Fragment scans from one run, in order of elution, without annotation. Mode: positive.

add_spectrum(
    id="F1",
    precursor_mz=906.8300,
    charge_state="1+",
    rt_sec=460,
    mz_values=np.array([86.0972, 90.9766, 146.9839, 158.9640, 184.0734, 226.9197, 226.9514, 294.9373, 362.9261, 430.9143]),
    intensity_values=np.array([3.0, 41.8, 2.7, 53.2, 8.8, 3.2, 100.0, 5.8, 14.6, 9.9])
)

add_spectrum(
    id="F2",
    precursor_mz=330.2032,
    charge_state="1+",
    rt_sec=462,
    mz_values=np.array([57.9352, 124.0870, 165.1134, 166.0976, 207.1241, 226.8819, 244.8885, 265.8806, 266.8726, 284.8830]),
    intensity_values=np.array([18.5, 89.0, 66.2, 19.6, 99.4, 52.8, 65.7, 18.7, 100.0, 83.7])
)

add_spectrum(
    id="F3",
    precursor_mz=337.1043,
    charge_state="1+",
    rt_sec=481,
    mz_values=np.array([162.0678, 259.8979, 275.8919, 285.8777, 287.8944, 297.8753, 303.8886, 315.8850, 333.8980, 337.1043]),
    intensity_values=np.array([3.6, 3.9, 11.2, 5.0, 6.3, 22.3, 5.4, 100.0, 4.4, 41.4])
)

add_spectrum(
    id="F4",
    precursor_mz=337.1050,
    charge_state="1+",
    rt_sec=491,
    mz_values=np.array([59.9739, 199.1441, 207.7826, 275.8940, 287.8947, 297.8794, 303.8864, 315.8847, 317.8909, 337.1028]),
    intensity_values=np.array([4.0, 4.4, 3.8, 8.8, 6.8, 23.6, 6.6, 100.0, 4.9, 40.0])
)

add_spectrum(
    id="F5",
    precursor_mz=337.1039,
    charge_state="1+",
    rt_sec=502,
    mz_values=np.array([66.9879, 124.1562, 268.9500, 275.8947, 294.0980, 297.8784, 314.8812, 315.8849]),
    intensity_values=np.array([5.8, 6.4, 7.4, 9.7, 7.1, 34.4, 15.9, 100.0])
)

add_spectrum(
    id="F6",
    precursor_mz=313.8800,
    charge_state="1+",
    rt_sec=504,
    mz_values=np.array([84.9606, 105.0340, 149.0596, 248.9026, 268.0987, 273.8886, 291.8719, 291.9043, 295.9385, 297.8788]),
    intensity_values=np.array([6.4, 12.2, 100.0, 7.7, 8.5, 46.0, 7.8, 26.2, 7.8, 11.0])
)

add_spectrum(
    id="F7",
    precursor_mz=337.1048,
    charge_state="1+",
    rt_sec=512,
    mz_values=np.array([50.9029, 106.8593, 128.0432, 287.8948, 297.8765, 314.8790, 315.8850, 337.1048]),
    intensity_values=np.array([5.5, 6.4, 7.4, 8.4, 19.8, 9.2, 100.0, 49.3])
)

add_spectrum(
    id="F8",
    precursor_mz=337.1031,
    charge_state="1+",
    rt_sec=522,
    mz_values=np.array([90.9910, 216.8561, 287.8923, 297.8773, 315.8848]),
    intensity_values=np.array([6.1, 6.7, 10.0, 10.2, 100.0])
)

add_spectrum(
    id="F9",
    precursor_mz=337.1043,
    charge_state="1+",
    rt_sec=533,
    mz_values=np.array([112.9929, 206.9183, 221.0088, 287.8938, 292.0746, 297.8787, 314.8805, 315.8854, 326.0384]),
    intensity_values=np.array([7.8, 9.1, 8.0, 11.6, 8.4, 32.4, 30.4, 100.0, 10.3])
)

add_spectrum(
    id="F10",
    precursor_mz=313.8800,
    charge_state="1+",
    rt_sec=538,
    mz_values=np.array([105.0342, 149.0598, 249.0574, 250.9411, 254.9133, 266.9125, 273.8934, 286.1145, 291.9018, 303.8968]),
    intensity_values=np.array([12.8, 100.0, 7.4, 7.4, 10.4, 7.8, 33.9, 8.1, 10.2, 8.3])
)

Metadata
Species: Homo sapiens
MS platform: Q Exactive
Preparation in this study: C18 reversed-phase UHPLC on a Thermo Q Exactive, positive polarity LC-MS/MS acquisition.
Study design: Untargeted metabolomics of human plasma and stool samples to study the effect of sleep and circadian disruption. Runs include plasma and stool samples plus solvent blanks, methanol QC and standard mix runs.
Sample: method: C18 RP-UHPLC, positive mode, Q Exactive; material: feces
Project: ONR HumanStudy
Keywords: Sleep
